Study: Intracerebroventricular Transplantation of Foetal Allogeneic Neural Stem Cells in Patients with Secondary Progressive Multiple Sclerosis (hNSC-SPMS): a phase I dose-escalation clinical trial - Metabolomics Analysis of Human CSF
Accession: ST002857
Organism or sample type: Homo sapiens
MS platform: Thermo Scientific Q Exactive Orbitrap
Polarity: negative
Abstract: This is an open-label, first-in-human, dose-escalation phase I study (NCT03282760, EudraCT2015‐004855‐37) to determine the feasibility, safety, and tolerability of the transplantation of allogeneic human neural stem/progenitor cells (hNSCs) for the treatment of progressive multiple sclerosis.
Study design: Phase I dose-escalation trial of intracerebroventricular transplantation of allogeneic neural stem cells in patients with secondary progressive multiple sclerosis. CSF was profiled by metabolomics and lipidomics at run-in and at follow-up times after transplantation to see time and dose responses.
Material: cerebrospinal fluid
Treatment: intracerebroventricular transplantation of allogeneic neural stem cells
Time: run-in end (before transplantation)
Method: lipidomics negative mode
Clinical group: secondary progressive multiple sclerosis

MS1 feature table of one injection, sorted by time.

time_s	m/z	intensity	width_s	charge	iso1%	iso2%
145	239.1628	3.3e4	4	-	-	-
145	179.9041	3.3e4	6	-	-	-
145	250.1560	3.2e4	13	-	-	-
145	284.1620	3.1e4	26	-	-	-
145	157.0608	2.7e4	11	-	-	-
145	302.0055	2.6e4	10	-	-	-
145	127.0865	1.6e4	8	-	-	-
146	222.9328	9.1e4	3	-	-	-
146	473.2824	6.0e4	3	-	-	-
146	243.0355	5.2e4	14	-	-	-
146	430.0173	4.4e4	4	-	-	-
146	431.0167	3.2e4	3	-	-	-
146	143.1067	3.0e4	14	-	-	-
146	215.0093	2.6e4	19	-	-	-
146	173.0244	2.6e4	3	-	-	-
146	222.3179	2.5e4	8	-	-	-
146	159.0553	2.2e4	6	-	-	-
147	269.1510	8.6e4	78	-	-	-
147	165.0658	3.7e4	8	-	-	-
147	234.1247	3.6e4	9	-	-	-
147	224.1286	3.1e4	32	-	-	-
147	150.0146	2.2e4	4	-	-	-
147	150.0548	1.7e4	6	-	-	-
147	211.1447	3.7e4	13	-	-	-
147	635.0357	3.7e4	7	-	-	-
147	152.0706	3.4e4	32	-	-	-
147	138.0913	1.6e4	3	-	-	-
147	573.0895	2.9e4	4	-	-	-
147	277.1840	2.9e4	6	-	-	-
147	235.1444	2.3e4	4	-	-	-
147	202.0978	2.1e4	5	-	-	-
147	129.0544	1.0e4	7	-	-	-
148	154.0862	8.4e4	29	-	-	-
148	225.1241	4.0e4	28	-	-	-
148	439.0688	3.4e4	5	-	-	-
148	152.0818	2.3e4	11	-	-	-
148	355.9985	6.8e4	13	-	-	-
148	286.1663	5.0e4	12	-	-	-
148	500.0730	3.0e4	4	-	-	-
148	576.1069	2.5e4	3	-	-	-
148	478.2525	2.1e4	3	-	-	-
148	154.0498	1.5e4	2	-	-	-
148	137.0263	1.4e4	4	-	-	-
148	180.0770	1.3e4	2	-	-	-
149	140.0706	9.3e4	5	-	-	-
149	157.0972	6.8e4	22	-	-	-
149	554.3463	4.3e4	9	-	-	-
149	301.1666	3.0e4	4	-	-	-
149	127.0500	1.4e4	8	-	-	-
149	259.1191	5.4e4	5	-	-	-
149	597.0798	2.7e4	3	-	-	-
149	267.1713	2.4e4	4	-	-	-
149	142.0191	2.0e4	6	-	-	-
149	422.8495	1.8e4	3	-	-	-
149	173.1177	1.3e4	4	-	-	-
149	525.0599	4.1e4	13	-	-	-
149	270.2523	3.5e4	4	-	-	-
149	463.0956	3.3e4	2	-	-	-
149	203.0289	3.2e4	3	-	-	-
149	238.9572	3.1e4	4	-	-	-
149	241.1809	2.8e4	4	-	-	-
149	397.2442	2.6e4	4	-	-	-
149	288.1820	2.3e4	4	-	-	-
149	166.9928	2.2e4	4	-	-	-
149	174.9537	1.8e4	3	-	-	-
149	148.0506	1.6e4	20	-	-	-
149	156.1020	1.5e4	4	-	-	-
149	146.0713	1.4e4	4	-	-	-
150	455.0483	3.1e4	3	-	-	-
150	239.1402	3.1e4	6	-	-	-
150	207.0870	2.4e4	5	-	-	-
150	164.8199	2.1e4	2	-	-	-
150	168.0657	1.9e4	4	-	-	-
150	173.0710	1.9e4	4	-	-	-
150	174.1125	1.7e4	2	-	-	-
150	253.0749	5.5e4	2	-	-	-
150	198.1129	3.8e4	22	-	-	-
150	223.1073	2.9e4	4	-	-	-
150	211.0633	2.7e4	2	-	-	-
150	175.0869	2.5e4	5	-	-	-
150	506.0506	2.1e4	3	-	-	-
150	194.1176	1.5e4	2	-	-	-
151	567.0880	5.3e4	2	-	-	-
151	369.3007	3.4e4	2	-	-	-
151	584.1016	2.7e4	2	-	-	-
151	191.0822	2.3e4	3	-	-	-
151	365.0320	1.7e4	4	-	-	-
151	493.0689	4.6e4	7	-	-	-
151	600.1085	3.2e4	5	-	-	-
151	215.0090	2.2e4	3	-	-	-
151	162.0661	1.1e4	3	-	-	-
152	163.0866	8.6e4	5	-	-	-
152	331.0526	8.3e4	4	-	-	-
152	212.1288	5.3e4	35	-	-	-
152	356.9973	5.3e4	4	-	-	-
153	335.5696	1.1e5	14	-	-	-
153	321.0623	1.1e5	11	-	-	-
153	343.0528	1.0e5	10	-	-	-
153	530.1377	1.0e5	6	-	-	-
153	460.8431	9.1e4	4	-	-	-
